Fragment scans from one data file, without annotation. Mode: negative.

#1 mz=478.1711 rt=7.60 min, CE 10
strong (>30%): 410.1823 478.1697
weak (<5%): 432.1643

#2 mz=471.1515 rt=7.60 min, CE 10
strong (>30%): 471.1506
weak (<5%): 470.1894 471.0133 471.1835

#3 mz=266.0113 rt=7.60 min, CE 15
strong (>30%): 266.0107
weak (<5%): 154.0508 198.0408 222.0970 222.9925

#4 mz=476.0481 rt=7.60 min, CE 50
strong (>30%): 96.9589 150.0549 194.0448
medium (5-30%): 93.0333
weak (<5%): 151.0582

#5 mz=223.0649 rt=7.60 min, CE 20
strong (>30%): 223.0646
weak (<5%): 79.9571 121.0294 123.0450 194.9977 205.0541

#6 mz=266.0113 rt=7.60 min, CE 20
strong (>30%): 266.0107
weak (<5%): 149.9866 154.0509 194.9976 197.0133 198.0406 202.0486 222.0969 222.9925

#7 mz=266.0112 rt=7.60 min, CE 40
strong (>30%): 93.0344 118.0297 149.9865 200.0329 266.0107
medium (5-30%): 79.9572 160.0403 162.0559 178.0509 184.0379

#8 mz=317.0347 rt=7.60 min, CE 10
strong (>30%): 317.0340
weak (<5%): 237.0770

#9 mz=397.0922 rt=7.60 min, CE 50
strong (>30%): 96.9591
medium (5-30%): 126.9040

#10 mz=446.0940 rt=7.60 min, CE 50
strong (>30%): 88.9869 150.0550 194.0449 247.9644
medium (5-30%): 60.9919 93.0334 148.9088 164.9633 221.9851 238.0092

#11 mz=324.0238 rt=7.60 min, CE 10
strong (>30%): 324.0232
weak (<5%): 291.9973

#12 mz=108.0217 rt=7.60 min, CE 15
strong (>30%): 108.0216
medium (5-30%): 80.0267

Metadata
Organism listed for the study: Homo sapiens
Dataset: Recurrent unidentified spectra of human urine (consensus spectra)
